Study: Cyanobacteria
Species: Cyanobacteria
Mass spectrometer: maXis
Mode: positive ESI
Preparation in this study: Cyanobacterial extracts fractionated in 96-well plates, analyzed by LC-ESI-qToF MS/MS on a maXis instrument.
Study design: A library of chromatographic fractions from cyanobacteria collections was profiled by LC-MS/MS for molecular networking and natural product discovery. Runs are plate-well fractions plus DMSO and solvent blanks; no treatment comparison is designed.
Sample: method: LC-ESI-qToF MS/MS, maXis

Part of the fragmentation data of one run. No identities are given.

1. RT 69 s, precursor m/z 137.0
48.3 | 7; 55.2 | 8;
90.0 | 10; 90.5 | 17;
96.1 | 8; 97.5 | 10;
98.0 | 7; 98.0 | 61;
98.5 | 16; 99.5 | 25;
100.5 | 7; 106.0 | 9;
106.0 | 7; 107.0 | 60;
107.5 | 10; 108.0 | 8;
108.5 | 37; 109.0 | 8;
109.5 | 9; 111.1 | 7;
116.0 | 100; 117.0 | 11;
117.0 | 9; 118.0 | 8;
119.5 | 9; 124.0 | 10;
124.0 | 7; 124.5 | 6;
125.0 | 16; 126.5 | 8;
127.5 | 15; 129.0 | 18;
133.0 | 10; 135.0 | 5;
135.1 | 8

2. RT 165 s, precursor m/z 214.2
72.0 | 5; 76.0 | 7;
88.3 | 5; 96.5 | 6;
97.1 | 6; 99.1 | 6;
101.0 | 8; 126.0 | 10;
132.0 | 7; 135.1 | 20;
136.0 | 6; 137.0 | 6;
139.1 | 6; 140.1 | 5;
144.0 | 5; 147.0 | 7;
153.0 | 6; 164.6 | 7;
170.1 | 6; 175.0 | 6;
180.1 | 7; 181.0 | 6;
182.6 | 7; 184.1 | 15;
186.0 | 6; 188.1 | 6;
194.9 | 6; 196.0 | 9;
196.9 | 6; 197.0 | 11;
198.1 | 6; 198.8 | 9;
200.9 | 6; 205.0 | 7;
214.1 | 12; 214.2 | 100

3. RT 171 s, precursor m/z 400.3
86.4 | 7; 98.1 | 7;
108.0 | 7; 114.1 | 21;
115.1 | 6; 136.1 | 8;
138.1 | 21; 154.1 | 8;
170.1 | 14; 173.0 | 7;
183.1 | 7; 186.2 | 7;
188.1 | 11; 189.1 | 12;
190.5 | 7; 191.0 | 8;
206.1 | 7; 208.1 | 8;
214.4 | 7; 223.4 | 8;
227.2 | 7; 229.1 | 8;
241.2 | 7; 242.2 | 7;
247.1 | 7; 282.0 | 8;
337.3 | 7; 348.2 | 8;
352.0 | 8; 359.0 | 8;
362.2 | 7; 372.3 | 7;
382.9 | 10; 384.2 | 15;
398.3 | 12; 400.3 | 100

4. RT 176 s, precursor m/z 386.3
100.1 | 22; 137.0 | 11;
138.1 | 10; 165.1 | 9;
170.1 | 16; 173.0 | 10;
185.0 | 11; 185.2 | 30;
187.1 | 10; 188.1 | 51;
201.6 | 11; 205.1 | 17;
206.1 | 14; 211.9 | 12;
213.2 | 16; 227.2 | 11;
249.0 | 12; 260.2 | 16;
280.2 | 16; 288.1 | 10;
291.6 | 10; 292.2 | 10;
305.0 | 10; 311.2 | 11;
330.2 | 10; 330.9 | 10;
337.6 | 9; 354.7 | 10;
359.2 | 10; 361.2 | 13;
370.2 | 23; 370.7 | 25;
374.2 | 19; 383.6 | 9;
386.2 | 11; 386.2 | 100

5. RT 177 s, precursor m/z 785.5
100.1 | 7; 114.1 | 7;
134.1 | 3; 135.4 | 4;
138.1 | 4; 154.1 | 12;
154.1 | 4; 188.1 | 28;
189.1 | 8; 190.1 | 6;
199.2 | 4; 205.1 | 22;
206.1 | 5; 207.1 | 4;
208.1 | 5; 241.0 | 4;
241.1 | 4; 292.2 | 8;
367.2 | 4; 411.2 | 5;
464.2 | 7; 482.2 | 5;
494.4 | 5; 496.3 | 7;
497.3 | 8; 541.3 | 4;
550.8 | 4; 555.3 | 4;
557.3 | 5; 559.3 | 13;
697.7 | 3; 753.5 | 27;
754.5 | 4; 781.4 | 5;
782.4 | 4; 785.5 | 100

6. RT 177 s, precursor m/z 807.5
309.2 | 6; 377.9 | 4;
382.7 | 4; 397.2 | 5;
405.2 | 4; 440.3 | 4;
442.7 | 5; 510.3 | 7;
664.8 | 5; 684.8 | 4;
692.3 | 5; 696.8 | 7;
699.9 | 4; 704.4 | 5;
718.8 | 4; 735.4 | 7;
765.2 | 4; 804.5 | 4;
807.2 | 5; 807.5 | 100;
807.6 | 5

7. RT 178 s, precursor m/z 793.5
52.7 | 3; 114.1 | 3;
180.0 | 3; 222.1 | 3;
223.1 | 3; 282.2 | 3;
288.9 | 3; 325.1 | 2;
425.2 | 3; 428.0 | 3;
441.1 | 3; 466.2 | 2;
480.2 | 3; 484.2 | 2;
490.8 | 3; 492.2 | 2;
519.4 | 2; 525.2 | 3;
559.4 | 2; 580.8 | 3;
588.9 | 3; 624.9 | 3;
632.5 | 3; 650.4 | 2;
664.4 | 3; 672.0 | 4;
675.0 | 3; 689.0 | 3;
703.5 | 2; 721.4 | 2;
722.3 | 2; 741.3 | 3;
758.5 | 2; 787.0 | 3;
793.2 | 2; 793.5 | 100

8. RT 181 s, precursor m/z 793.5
46.2 | 8; 114.1 | 24;
138.1 | 8; 154.1 | 7;
170.1 | 7; 188.1 | 19;
205.1 | 21; 211.2 | 17;
214.9 | 7; 260.2 | 9;
263.0 | 8; 288.9 | 6;
294.2 | 7; 348.0 | 6;
349.2 | 6; 355.1 | 7;
356.2 | 7; 374.2 | 8;
401.2 | 8; 461.1 | 6;
464.2 | 10; 478.3 | 6;
485.8 | 7; 496.2 | 11;
510.3 | 5; 511.3 | 7;
549.3 | 7; 559.3 | 13;
570.2 | 6; 648.2 | 7;
678.5 | 6; 732.2 | 7;
767.5 | 17; 789.5 | 9;
791.8 | 7; 793.5 | 100

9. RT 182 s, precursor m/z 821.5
159.0 | 1; 202.1 | 2;
203.1 | 1; 209.1 | 2;
218.2 | 2; 220.1 | 1;
227.2 | 2; 288.9 | 1;
406.9 | 1; 431.3 | 1;
501.5 | 2; 503.3 | 1;
504.3 | 1; 550.3 | 2;
581.3 | 1; 612.0 | 1;
646.2 | 2; 649.3 | 1;
675.1 | 1; 690.4 | 2;
691.4 | 1; 699.4 | 1;
702.2 | 2; 720.5 | 1;
749.4 | 7; 750.4 | 2;
754.9 | 2; 763.4 | 2;
772.6 | 1; 808.6 | 1;
817.9 | 1; 818.1 | 1;
819.8 | 1; 821.2 | 1;
821.4 | 2; 821.5 | 100

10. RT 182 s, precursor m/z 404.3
99.8 | 12; 103.1 | 10;
112.1 | 11; 114.1 | 22;
138.1 | 18; 139.1 | 11;
154.1 | 16; 165.0 | 11;
170.1 | 37; 173.0 | 14;
178.1 | 12; 188.1 | 34;
189.1 | 29; 190.1 | 18;
195.2 | 11; 200.9 | 10;
213.2 | 10; 253.2 | 11;
259.8 | 10; 293.1 | 10;
298.7 | 10; 351.4 | 12;
365.4 | 10; 368.0 | 12;
369.2 | 16; 384.2 | 10;
385.3 | 11; 385.8 | 13;
392.8 | 10; 396.2 | 10;
400.8 | 33; 401.3 | 83;
401.8 | 68; 402.3 | 45;
402.8 | 10; 404.2 | 100

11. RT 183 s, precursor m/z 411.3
69.0 | 5; 114.1 | 5;
115.1 | 9; 165.9 | 5;
167.1 | 4; 183.6 | 4;
185.0 | 4; 185.1 | 4;
189.0 | 6; 195.1 | 5;
200.1 | 6; 201.0 | 4;
201.1 | 4; 208.1 | 5;
225.9 | 5; 231.1 | 6;
249.6 | 6; 250.3 | 5;
259.4 | 5; 274.9 | 5;
306.7 | 4; 313.2 | 4;
325.1 | 4; 358.4 | 6;
362.9 | 4; 367.1 | 5;
369.0 | 4; 369.1 | 5;
375.2 | 6; 375.3 | 5;
376.2 | 6; 384.7 | 4;
392.2 | 6; 409.1 | 4;
411.2 | 5; 411.2 | 100

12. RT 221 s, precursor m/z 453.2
45.6 | 3; 155.4 | 4;
178.0 | 3; 180.3 | 2;
191.4 | 3; 202.0 | 2;
211.1 | 3; 226.9 | 3;
313.2 | 3; 328.6 | 3;
328.9 | 3; 330.0 | 3;
346.6 | 3; 353.9 | 3;
373.3 | 2; 377.9 | 3;
382.9 | 3; 388.1 | 3;
391.2 | 2; 407.1 | 3;
411.0 | 2; 413.1 | 3;
413.9 | 2; 445.1 | 3;
453.2 | 100; 453.3 | 3

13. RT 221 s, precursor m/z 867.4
190.0 | 2; 196.5 | 3;
207.1 | 2; 207.7 | 3;
248.5 | 2; 267.9 | 2;
283.6 | 2; 287.8 | 2;
288.9 | 2; 292.4 | 2;
350.3 | 2; 358.5 | 3;
384.3 | 2; 397.2 | 2;
423.8 | 2; 437.2 | 2;
437.2 | 2; 444.8 | 2;
453.1 | 2; 453.2 | 100;
453.3 | 3; 453.3 | 3;
453.8 | 2; 453.9 | 2;
454.2 | 35; 455.2 | 15;
455.2 | 2; 456.2 | 5;
456.9 | 2; 578.7 | 2;
605.2 | 2; 724.4 | 2;
741.8 | 2; 786.4 | 2;
816.0 | 3; 822.0 | 2

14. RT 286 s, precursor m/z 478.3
96.4 | 7; 149.1 | 7;
164.9 | 6; 183.0 | 6;
188.0 | 7; 190.1 | 6;
226.9 | 6; 231.9 | 9;
233.2 | 7; 278.9 | 7;
279.0 | 7; 285.1 | 7;
317.9 | 8; 323.2 | 6;
331.2 | 6; 335.0 | 6;
352.1 | 6; 353.1 | 6;
359.9 | 7; 375.5 | 8;
377.0 | 7; 381.9 | 9;
386.0 | 9; 387.2 | 9;
401.3 | 7; 403.0 | 6;
404.5 | 9; 410.2 | 6;
414.3 | 6; 418.9 | 6;
420.9 | 7; 428.2 | 6;
432.8 | 6; 436.7 | 6;
476.3 | 7; 478.2 | 100

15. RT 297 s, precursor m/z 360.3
131.1 | 11; 140.1 | 10;
149.1 | 5; 157.0 | 4;
159.0 | 6; 176.0 | 6;
209.8 | 5; 227.0 | 5;
249.5 | 5; 251.2 | 5;
252.9 | 5; 262.0 | 5;
298.5 | 5; 309.9 | 8;
314.9 | 5; 318.9 | 4;
322.7 | 5; 328.2 | 4;
338.1 | 6; 343.8 | 6;
357.2 | 5; 358.2 | 5;
358.3 | 4; 358.3 | 5;
360.1 | 5; 360.2 | 100

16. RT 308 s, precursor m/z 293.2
48.7 | 5; 50.1 | 6;
98.3 | 4; 107.1 | 6;
110.3 | 6; 117.1 | 5;
120.3 | 5; 127.3 | 4;
136.1 | 6; 148.8 | 6;
150.1 | 6; 155.3 | 5;
158.1 | 7; 159.0 | 5;
160.1 | 13; 161.0 | 5;
161.1 | 5; 177.0 | 5;
184.0 | 6; 193.1 | 5;
198.0 | 5; 199.0 | 5;
201.3 | 5; 202.1 | 5;
214.9 | 6; 215.0 | 6;
227.0 | 6; 236.2 | 6;
239.2 | 5; 244.4 | 4;
247.8 | 5; 263.6 | 5;
281.5 | 6; 291.2 | 4;
293.1 | 5; 293.2 | 100

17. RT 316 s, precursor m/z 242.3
52.1 | 4; 53.5 | 4;
71.8 | 6; 107.1 | 4;
108.0 | 4; 115.0 | 4;
115.1 | 5; 140.1 | 4;
144.0 | 6; 160.9 | 3;
161.0 | 4; 163.0 | 10;
164.0 | 4; 164.3 | 4;
169.2 | 4; 181.1 | 4;
183.1 | 4; 195.3 | 5;
196.0 | 5; 196.4 | 5;
199.9 | 4; 201.0 | 4;
206.5 | 5; 211.0 | 4;
216.0 | 3; 216.2 | 3;
224.2 | 4; 224.9 | 4;
229.6 | 4; 239.1 | 3;
242.3 | 100

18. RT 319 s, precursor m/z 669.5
148.0 | 5; 194.9 | 4;
199.1 | 5; 201.0 | 5;
201.1 | 4; 223.2 | 4;
262.2 | 4; 288.4 | 6;
322.8 | 4; 356.9 | 4;
372.8 | 5; 375.2 | 5;
391.2 | 5; 407.2 | 6;
445.2 | 5; 445.8 | 5;
461.9 | 5; 474.0 | 4;
476.3 | 4; 526.6 | 4;
585.0 | 4; 605.8 | 4;
621.1 | 5; 622.0 | 4;
626.9 | 4; 627.4 | 5;
629.9 | 4; 646.1 | 4;
667.1 | 4; 667.3 | 5;
669.3 | 4; 669.4 | 100;
669.6 | 6

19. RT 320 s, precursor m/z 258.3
72.2 | 5; 93.7 | 5;
99.1 | 6; 107.9 | 5;
117.2 | 5; 123.1 | 6;
127.2 | 6; 133.1 | 5;
136.7 | 4; 142.0 | 7;
144.1 | 5; 144.1 | 5;
147.1 | 5; 149.1 | 7;
157.2 | 5; 165.2 | 5;
180.0 | 5; 181.0 | 5;
189.0 | 5; 189.2 | 8;
198.0 | 6; 207.2 | 5;
207.6 | 5; 208.2 | 4;
214.9 | 4; 216.2 | 6;
225.2 | 6; 230.9 | 5;
252.4 | 5; 256.3 | 18;
256.3 | 5; 258.2 | 4;
258.3 | 100

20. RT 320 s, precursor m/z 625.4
111.0 | 8; 220.9 | 7;
397.8 | 10; 404.1 | 8;
433.9 | 7; 463.8 | 8;
500.8 | 8; 505.8 | 11;
518.9 | 7; 542.8 | 7;
554.3 | 9; 623.5 | 7;
625.4 | 100

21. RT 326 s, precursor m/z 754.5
222.9 | 5; 270.0 | 6;
281.2 | 5; 382.3 | 5;
426.8 | 5; 456.8 | 5;
489.4 | 5; 502.7 | 5;
508.3 | 12; 530.1 | 5;
540.3 | 5; 554.8 | 5;
570.1 | 5; 570.8 | 6;
578.7 | 5; 589.9 | 5;
595.7 | 5; 605.4 | 5;
609.8 | 5; 622.3 | 5;
622.4 | 7; 623.4 | 5;
635.0 | 5; 637.9 | 5;
640.4 | 40; 641.4 | 7;
642.4 | 5; 643.4 | 5;
657.4 | 5; 676.0 | 6;
676.1 | 7; 676.8 | 5;
687.7 | 5; 707.0 | 5;
716.8 | 5; 754.4 | 100

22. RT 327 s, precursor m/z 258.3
48.6 | 6; 53.7 | 7;
66.0 | 7; 93.7 | 9;
95.4 | 7; 113.1 | 11;
137.1 | 7; 140.9 | 6;
142.6 | 6; 156.9 | 8;
158.0 | 6; 160.3 | 6;
169.0 | 7; 174.8 | 8;
179.2 | 7; 180.0 | 12;
180.0 | 7; 180.1 | 6;
186.9 | 6; 192.1 | 6;
192.9 | 6; 197.8 | 8;
198.0 | 7; 207.2 | 6;
216.0 | 7; 237.9 | 6;
238.2 | 6; 239.1 | 6;
244.5 | 10; 245.6 | 8;
251.1 | 6; 256.0 | 8;
256.3 | 22; 256.3 | 12;
258.1 | 8; 258.3 | 100

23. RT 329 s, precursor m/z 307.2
113.7 | 5; 115.1 | 7;
139.0 | 6; 139.3 | 6;
163.0 | 6; 215.0 | 6;
229.1 | 6; 231.0 | 6;
240.0 | 6; 248.0 | 8;
253.6 | 6; 256.0 | 7;
256.1 | 5; 266.5 | 8;
271.6 | 6; 291.2 | 6;
299.2 | 9; 305.2 | 19;
305.2 | 6; 305.2 | 6;
306.9 | 7; 307.1 | 6;
307.1 | 8; 307.2 | 100

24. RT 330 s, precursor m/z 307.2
122.1 | 5; 125.0 | 5;
135.4 | 4; 137.0 | 5;
153.1 | 5; 165.1 | 4;
174.6 | 5; 183.0 | 5;
192.0 | 5; 196.0 | 4;
219.0 | 4; 238.6 | 7;
246.2 | 5; 247.2 | 7;
258.6 | 5; 259.1 | 4;
264.2 | 4; 280.9 | 4;
287.9 | 8; 298.8 | 4;
303.2 | 7; 304.9 | 5;
305.1 | 4; 305.2 | 12;
305.2 | 5; 307.1 | 5;
307.2 | 100

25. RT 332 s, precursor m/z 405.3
108.0 | 6; 114.0 | 9;
133.1 | 6; 183.0 | 7;
205.1 | 7; 226.9 | 5;
239.7 | 5; 247.2 | 5;
249.9 | 6; 255.0 | 9;
272.0 | 5; 282.9 | 6;
290.2 | 6; 293.2 | 5;
299.4 | 7; 300.9 | 7;
307.2 | 12; 329.2 | 5;
329.2 | 4; 332.9 | 6;
339.2 | 5; 339.7 | 8;
344.2 | 7; 352.3 | 7;
352.4 | 8; 363.2 | 8;
366.0 | 7; 367.1 | 6;
367.7 | 6; 399.2 | 5;
405.0 | 6; 405.2 | 7;
405.3 | 100

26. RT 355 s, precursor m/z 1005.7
48.5 | 5; 205.0 | 4;
227.0 | 4; 335.2 | 5;
364.7 | 6; 556.8 | 5;
563.1 | 5; 572.1 | 4;
595.7 | 5; 628.8 | 4;
743.5 | 6; 835.3 | 6;
869.0 | 5; 880.4 | 5;
881.2 | 4; 903.6 | 4;
914.7 | 4; 914.8 | 4;
919.7 | 5; 926.9 | 5;
927.7 | 6; 931.7 | 4;
937.3 | 5; 942.5 | 4;
957.0 | 5; 977.6 | 5;
1005.6 | 100; 1006.0 | 5

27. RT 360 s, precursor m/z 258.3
45.1 | 6; 53.1 | 5;
73.7 | 6; 91.7 | 5;
97.1 | 5; 101.9 | 4;
121.1 | 4; 125.1 | 6;
130.0 | 5; 131.1 | 5;
146.1 | 5; 155.9 | 4;
179.0 | 5; 180.6 | 6;
189.2 | 5; 193.1 | 5;
195.0 | 5; 196.7 | 4;
198.0 | 6; 206.0 | 5;
207.0 | 5; 207.2 | 5;
212.9 | 4; 214.9 | 5;
216.0 | 5; 219.1 | 4;
225.2 | 4; 227.1 | 4;
245.0 | 6; 256.3 | 14;
256.3 | 20; 258.2 | 6;
258.3 | 100

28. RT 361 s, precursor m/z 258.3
62.3 | 7; 66.8 | 6;
79.3 | 8; 95.8 | 7;
98.0 | 7; 116.8 | 5;
125.5 | 8; 127.1 | 6;
133.1 | 6; 139.1 | 6;
154.0 | 6; 160.1 | 8;
173.4 | 6; 175.0 | 5;
176.0 | 7; 179.0 | 7;
187.6 | 8; 188.0 | 6;
191.0 | 8; 196.9 | 7;
202.0 | 6; 214.9 | 5;
215.5 | 8; 222.1 | 8;
223.1 | 6; 232.1 | 8;
239.3 | 5; 240.3 | 6;
246.6 | 8; 256.1 | 6;
256.3 | 7; 256.3 | 26;
258.1 | 5; 258.2 | 7;
258.3 | 100

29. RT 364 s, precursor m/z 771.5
135.1 | 5; 194.1 | 6;
227.0 | 5; 231.1 | 5;
243.9 | 5; 271.2 | 5;
362.9 | 5; 390.3 | 5;
404.9 | 4; 414.0 | 5;
464.2 | 4; 466.4 | 4;
486.6 | 5; 493.3 | 7;
632.7 | 5; 634.9 | 5;
636.4 | 5; 654.4 | 5;
655.4 | 7; 656.4 | 4;
667.2 | 4; 675.0 | 5;
678.1 | 5; 683.9 | 4;
698.3 | 7; 708.1 | 4;
718.4 | 5; 723.0 | 5;
728.8 | 5; 734.2 | 5;
767.5 | 5; 768.5 | 19;
768.5 | 5; 769.5 | 17;
769.5 | 6; 771.5 | 100

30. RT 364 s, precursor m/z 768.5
226.9 | 70; 235.1 | 43;
259.1 | 39; 310.9 | 41;
323.0 | 38; 333.0 | 41;
344.2 | 53; 356.2 | 48;
387.8 | 49; 424.9 | 26;
434.1 | 45; 487.1 | 39;
494.9 | 38; 507.1 | 39;
523.3 | 38; 540.3 | 47;
566.9 | 40; 582.0 | 38;
593.9 | 46; 605.3 | 41;
636.4 | 40; 637.1 | 39;
653.0 | 48; 654.4 | 71;
655.5 | 50; 680.2 | 46;
692.3 | 52; 714.0 | 53;
729.1 | 48; 734.3 | 60;
738.4 | 40; 738.8 | 39;
738.8 | 43; 766.5 | 77;
768.4 | 100
